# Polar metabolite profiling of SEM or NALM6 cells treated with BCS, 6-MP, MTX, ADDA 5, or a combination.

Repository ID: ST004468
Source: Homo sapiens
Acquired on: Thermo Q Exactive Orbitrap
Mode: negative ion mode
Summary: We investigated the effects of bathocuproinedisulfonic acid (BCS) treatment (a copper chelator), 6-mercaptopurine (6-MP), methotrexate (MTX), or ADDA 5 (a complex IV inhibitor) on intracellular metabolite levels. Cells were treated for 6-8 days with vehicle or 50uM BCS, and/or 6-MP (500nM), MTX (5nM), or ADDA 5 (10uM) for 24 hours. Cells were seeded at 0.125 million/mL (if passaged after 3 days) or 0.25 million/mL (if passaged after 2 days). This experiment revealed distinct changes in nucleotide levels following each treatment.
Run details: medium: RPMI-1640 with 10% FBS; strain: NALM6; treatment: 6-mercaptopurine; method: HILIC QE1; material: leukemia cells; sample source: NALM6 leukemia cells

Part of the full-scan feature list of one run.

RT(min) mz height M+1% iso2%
2.37 96.009 6.2e5 - -
2.37 174.067 6.2e5 - -
2.37 312.996 6.2e5 - -
2.37 247.073 6.1e5 - -
2.37 259.055 6.1e5 - -
2.37 226.995 6.0e5 - -
2.37 350.046 5.8e5 - -
2.37 125.988 5.8e5 - -
2.37 461.042 5.6e5 - -
2.37 237.999 5.5e5 - -
2.37 222.000 5.4e5 - -
2.37 150.033 5.4e5 - -
2.37 602.121 5.3e5 45 -
2.37 197.057 5.2e5 - -
2.37 143.071 5.2e5 - -
2.37 223.073 5.2e5 - -
2.37 147.020 5.2e5 - -
2.37 593.997 5.1e5 - -
2.37 232.024 5.0e5 - -
2.37 123.028 5.0e5 - -
2.37 624.103 5.0e5 - -
2.37 233.057 4.7e5 - -
2.37 238.049 4.7e5 - -
2.37 356.046 4.7e5 - -
2.37 645.062 4.5e5 - -
2.37 235.492 4.4e5 - -
2.43 106.041 2.0e6 - -
2.43 99.020 5.3e5 - -
2.45 136.054 2.1e6 - -
2.45 83.025 1.8e6 - -
2.45 592.163 6.3e5 16 -
2.45 818.557 5.1e5 - -
2.45 91.030 4.8e5 - -
2.48 177.031 3.5e6 - -
2.48 213.964 7.2e5 - -
2.53 128.035 3.7e6 - -
2.53 219.078 1.1e6 - -
2.53 76.970 6.9e5 - -
2.53 183.013 6.7e5 - -
2.53 153.031 6.5e5 - -
2.53 101.061 6.1e5 - -
2.53 204.078 5.9e5 - -
2.53 152.035 5.8e5 - -
2.53 81.046 5.7e5 - -
2.53 200.998 5.3e5 - -
2.53 100.986 5.3e5 - -
2.53 216.993 5.1e5 - -
2.53 137.024 4.8e5 - -
2.55 236.068 7.2e5 - -
2.56 272.051 6.1e6 16 -
2.56 193.062 6.0e6 10 -
2.56 147.057 5.9e6 6 -
2.56 183.995 5.8e6 7 -
2.56 764.971 4.4e6 31 -
2.56 138.002 3.8e6 - -
2.56 306.020 3.1e6 13 -
2.56 591.159 3.0e6 - -
2.56 545.046 2.7e6 32 8
2.56 620.041 2.5e6 22 5
2.56 426.955 2.4e6 19 3
2.56 185.003 2.3e6 - -
2.56 410.961 2.2e6 17 -
2.56 366.057 2.2e6 - -
2.56 190.055 2.2e6 - -
2.56 407.002 2.0e6 - -
2.56 353.100 1.9e6 16 -
2.56 522.084 1.8e6 26 -
2.56 250.018 1.8e6 - -
2.56 449.013 1.8e6 29 4
2.56 235.073 1.8e6 - -
2.56 284.024 1.7e6 4 -
2.56 151.010 1.6e6 - -
2.56 205.062 1.6e6 - -
2.56 820.573 1.5e6 - -
2.56 290.061 1.3e6 - -
2.56 217.062 1.2e6 - -
2.56 191.047 1.1e6 - -
2.56 275.068 1.1e6 - -
2.56 261.937 1.1e6 - -
2.56 293.079 1.1e6 18 -
2.56 747.051 1.0e6 - -
2.56 366.067 1.0e6 - -
2.56 577.090 9.9e5 36 -
2.56 119.062 9.4e5 - -
2.56 350.009 9.4e5 - -
2.56 210.023 9.4e5 - -
2.56 263.068 9.3e5 - -
2.56 792.541 9.1e5 - -
2.56 766.541 8.5e5 - -
2.56 195.078 8.4e5 - -
2.56 378.041 8.3e5 8 -
2.56 350.046 8.0e5 28 -
2.56 323.089 7.6e5 - -
2.56 736.089 7.0e5 - -
2.56 171.005 6.9e5 - -
2.56 149.072 6.9e5 - -
2.56 722.019 6.7e5 - -
2.56 476.078 6.7e5 - -
2.56 403.964 6.7e5 - -
2.56 245.057 6.7e5 - -
2.56 380.974 6.3e5 - -
2.56 605.972 6.2e5 12 -
2.56 145.014 6.1e5 - -
2.56 201.067 6.1e5 - -
2.56 136.994 5.2e5 - -
2.56 166.054 5.2e5 - -
2.56 316.041 5.1e5 - -
2.56 195.030 5.1e5 - -
2.56 151.040 5.0e5 - -
2.56 186.114 4.9e5 - -
2.56 416.096 4.8e5 - -
2.56 125.007 4.6e5 - -
2.56 167.083 4.6e5 - -
2.56 256.237 4.4e5 - -
2.59 162.044 4.5e5 - -
2.61 126.012 1.3e6 - -
2.61 394.072 5.8e5 - -
2.61 692.993 4.4e5 19 -
2.64 310.003 3.9e6 15 9
2.64 398.951 3.0e6 - -
2.64 171.999 2.8e6 - -
2.64 309.019 1.9e6 - -
2.64 91.022 1.9e6 - -
2.64 222.982 1.7e6 - -
2.64 182.046 1.2e6 - -
2.64 266.013 1.0e6 - -
2.64 352.992 1.0e6 6 -
2.64 183.984 9.2e5 - -
2.64 179.996 8.9e5 - -
2.64 113.025 7.5e5 - -
2.64 226.036 7.5e5 - -
2.64 225.052 7.3e5 - -
2.64 235.018 6.5e5 - -
2.64 111.020 6.4e5 - -
2.64 210.041 5.7e5 - -
2.64 337.981 5.3e5 - -
2.64 197.995 4.6e5 - -
2.69 821.576 7.9e5 - -
2.69 818.557 5.9e5 - -
2.69 358.022 5.0e5 - -
2.75 265.029 3.1e6 - -
2.75 295.040 2.3e6 - -
2.75 354.030 8.1e5 - -
2.75 74.025 6.9e5 - -
2.77 199.961 7.5e5 - -
2.77 172.958 6.0e5 - -
2.77 126.020 5.7e5 - -
2.77 163.077 5.3e5 - -
2.79 441.079 1.4e6 - -
2.79 466.093 4.5e5 - -
2.80 209.057 6.4e6 14 -
2.80 442.933 4.9e6 18 15
2.80 121.030 4.9e6 8 -
2.80 490.882 3.8e6 21 22
2.80 179.046 3.7e6 - -
2.80 392.987 3.5e6 15 4
2.80 148.994 3.1e6 - -
2.80 322.981 2.9e6 22 12
2.80 212.057 2.8e6 - -
2.80 253.047 2.6e6 - -
2.80 164.989 2.5e6 - -
2.80 80.965 2.2e6 - -
2.80 211.073 2.1e6 - -
2.80 135.030 2.0e6 - -
2.80 410.961 1.8e6 - -
2.80 468.018 1.7e6 19 4
2.80 181.014 1.7e6 - -
2.80 222.982 1.5e6 - -
2.80 195.041 1.3e6 - -
2.80 426.962 1.3e6 - -
2.80 217.977 1.3e6 - -
2.80 150.002 1.2e6 - -
2.80 95.014 1.2e6 - -
2.80 219.041 1.2e6 - -
2.80 233.972 1.1e6 - -
2.80 368.965 1.1e6 30 -
2.80 426.977 1.0e6 - -
2.80 99.009 9.6e5 - -
2.80 177.997 9.5e5 - -
2.80 226.036 8.3e5 - -
2.80 147.020 8.2e5 - -
2.80 198.004 8.1e5 - -
2.80 120.999 7.8e5 - -
2.80 414.921 7.8e5 - -
2.80 166.051 7.6e5 - -
2.80 462.900 7.1e5 10 -
2.80 379.025 7.1e5 - -
2.80 153.992 7.1e5 - -
2.80 184.062 7.1e5 - -
2.80 198.986 7.0e5 - -
2.80 175.051 6.5e5 - -
2.80 256.047 6.5e5 - -
2.80 267.063 6.1e5 - -
2.80 122.036 6.0e5 - -
2.80 139.994 6.0e5 - -
2.80 176.039 6.0e5 - -
2.80 154.051 5.5e5 - -
2.80 153.990 5.3e5 - -
2.80 278.013 5.2e5 - -
2.80 370.930 5.2e5 - -
2.80 316.040 4.9e5 - -
2.80 165.997 4.5e5 - -
2.80 170.046 4.4e5 - -
2.83 193.008 5.9e6 8 -
2.83 152.971 5.3e6 - -
2.83 186.957 3.2e6 - -
2.83 154.015 2.8e6 - -
2.83 151.964 2.6e6 - -
2.83 83.014 2.5e6 - -
2.83 185.965 2.2e6 - -
2.83 111.009 2.1e6 - -
2.83 112.987 1.9e6 - -
2.83 353.050 1.8e6 31 -
2.83 144.030 1.7e6 - -
2.83 108.975 1.7e6 - -
2.83 260.923 1.5e6 - -
2.83 443.095 1.5e6 14 -
2.83 230.947 1.5e6 - -
2.83 141.955 1.4e6 - -
2.83 168.966 1.2e6 - -
2.83 183.078 1.2e6 - -
2.83 192.030 1.0e6 - -
2.83 154.985 9.8e5 - -
2.83 84.009 9.7e5 - -
2.83 123.994 9.2e5 - -
2.83 166.015 8.4e5 - -
2.83 136.994 7.5e5 - -
2.83 167.005 7.3e5 - -
2.83 127.004 7.2e5 - -
2.83 416.057 7.2e5 - -
2.83 187.948 7.1e5 - -
2.83 137.007 7.1e5 - -
2.83 216.933 7.0e5 - -
2.83 143.966 7.0e5 - -
2.83 76.970 6.9e5 - -
2.83 244.946 6.5e5 - -
2.83 87.009 6.1e5 - -
2.83 369.094 5.9e5 - -
2.83 124.012 5.8e5 - -
2.83 124.987 5.5e5 - -
2.83 139.964 5.3e5 - -
2.83 301.995 5.2e5 - -
2.83 95.980 4.8e5 - -
2.83 169.008 4.7e5 - -
2.83 85.030 4.6e5 - -
2.83 371.110 4.5e5 - -
2.83 181.026 4.4e5 - -
2.85 82.996 4.4e6 - -
2.85 92.014 1.5e6 - -
2.85 96.960 1.3e6 - -
2.85 113.960 1.3e6 - -
2.85 340.014 1.2e6 - -
2.85 184.979 1.0e6 - -
2.85 111.986 7.2e5 - -
2.85 212.965 5.9e5 - -
2.85 98.991 5.0e5 - -
2.85 109.983 4.7e5 - -
2.85 137.978 4.6e5 - -
2.85 96.009 4.5e5 - -
2.85 139.981 4.4e5 - -
2.91 115.004 9.9e5 - -
2.91 201.982 7.8e5 - -
2.93 426.914 1.5e6 - -
2.95 490.954 2.1e6 - -
2.95 448.920 9.8e5 - -
2.95 308.960 4.8e5 - -
2.96 153.007 5.5e6 - -
2.96 291.957 5.2e6 - -
2.96 321.985 4.4e6 9 12
2.96 261.959 2.8e6 - -
2.96 380.057 2.5e6 - -
2.96 430.928 2.0e6 16 -
2.96 340.014 1.9e6 - -
2.96 287.998 1.7e6 - -
2.96 231.051 1.6e6 - -
2.96 302.967 1.2e6 - -
2.96 370.036 1.1e6 - -
2.96 266.013 1.0e6 - -
2.96 414.920 8.8e5 - -
2.96 230.995 8.4e5 - -
2.96 291.009 6.2e5 - -
2.96 335.947 6.1e5 - -
2.96 293.953 6.0e5 - -
2.96 371.110 5.2e5 - -
2.96 243.990 4.8e5 - -
2.96 256.047 4.6e5 - -
3.03 394.944 2.4e6 - -
3.03 306.967 4.6e5 - -
3.04 124.994 6.0e6 - -
3.04 398.956 7.8e5 - -
3.04 260.969 7.3e5 - -
3.04 367.006 6.6e5 - -
3.04 226.010 4.6e5 - -
3.04 234.970 4.6e5 - -
3.06 258.004 5.5e5 - -
3.07 229.959 5.1e6 - -
3.07 139.989 4.4e6 - -
3.07 178.992 2.8e6 - -
3.07 228.013 2.1e6 - -
3.07 80.965 1.6e6 - -
3.07 154.981 1.5e6 - -
3.07 261.966 1.4e6 - -
3.07 333.043 1.1e6 - -
3.07 111.009 1.0e6 - -
3.07 277.961 9.8e5 - -
3.07 79.019 9.8e5 - -
3.07 80.980 8.8e5 - -
3.07 233.972 8.7e5 - -
3.07 380.985 8.1e5 - -
3.07 262.964 4.7e5 - -
3.09 641.945 6.5e6 27 -
3.09 245.972 6.2e6 10 3
3.09 260.993 5.2e6 - -
3.09 232.974 4.7e6 - -
3.09 233.982 4.4e6 - -
3.09 261.981 4.4e6 - -
3.09 625.950 4.0e6 26 -
3.09 245.982 3.8e6 7 5
3.09 227.005 2.1e6 - -
3.09 416.948 1.9e6 - -
3.09 301.012 1.6e6 - -
3.09 335.017 1.5e6 - -
3.09 492.933 1.4e6 - -
3.09 436.046 1.3e6 - -
3.09 230.982 1.2e6 - -
3.09 412.956 1.0e6 - -
3.09 364.992 7.8e5 - -
3.09 278.984 6.6e5 - -
3.09 262.989 6.1e5 - -
3.09 261.663 5.6e5 - -
3.09 460.961 5.3e5 - -
3.09 228.979 5.0e5 - -
3.15 153.993 5.2e6 - -
3.15 255.063 4.5e6 - -
3.15 139.981 1.4e6 - -
3.15 237.052 1.1e6 - -
3.15 153.988 1.0e6 - -
3.15 91.727 9.8e5 - -
3.17 625.950 3.6e6 - -
3.17 641.945 3.0e6 - -
3.17 274.985 5.6e6 - -
3.17 229.977 5.5e6 - -
3.17 261.975 2.6e6 - -
3.17 335.017 2.3e6 - -
3.17 261.966 1.6e6 - -
3.17 364.992 1.0e6 - -
3.17 277.944 6.9e5 - -
3.17 263.972 6.7e5 - -
3.17 226.009 4.7e5 - -
3.19 277.996 2.4e6 - -
3.19 398.955 1.6e6 - -
3.19 340.954 1.6e6 - -
3.19 416.947 1.3e6 - -
3.19 430.927 1.1e6 - -
3.19 335.947 5.8e5 - -
3.23 152.972 1.2e6 - -
3.24 492.932 5.9e5 - -
3.25 185.969 6.9e6 - -
3.25 274.985 6.6e6 - -
3.25 170.995 6.4e6 - -
3.25 458.910 6.0e6 - -
3.25 822.911 5.2e6 - -
3.25 155.976 5.0e6 - -
3.25 199.983 4.9e6 - -
3.25 154.985 4.8e6 - -
3.25 201.992 4.6e6 - -
3.25 321.985 4.5e6 - -
3.25 301.011 4.2e6 - -
3.25 171.988 4.1e6 - -
3.25 167.989 4.1e6 - -
3.25 382.948 3.9e6 - -
3.25 277.996 3.9e6 16 -
3.25 229.977 3.3e6 - -
3.25 228.979 3.2e6 - -
3.25 98.743 3.0e6 - -
3.25 126.986 2.6e6 - -
3.25 134.007 2.4e6 - -
3.25 257.960 2.3e6 - -
3.25 123.986 2.3e6 - -
3.25 139.985 2.2e6 - -
3.25 258.008 2.2e6 - -
3.25 322.980 2.0e6 - -
3.25 257.953 2.0e6 - -
3.25 257.873 1.9e6 - -
3.25 398.957 1.9e6 - -
3.25 225.997 1.8e6 - -
3.25 111.986 1.7e6 - -
3.25 416.947 1.4e6 - -
3.25 394.757 1.1e6 - -
3.25 243.990 1.1e6 - -
3.25 261.966 9.8e5 - -
3.25 310.978 9.6e5 - -
3.25 436.045 9.3e5 - -
3.25 263.972 7.1e5 - -
3.25 231.052 4.9e5 - -
3.28 174.002 2.9e6 - -
3.28 255.063 2.5e6 - -
3.28 197.977 2.4e6 - -
3.28 87.885 2.4e6 - -
3.28 207.983 2.3e6 - -
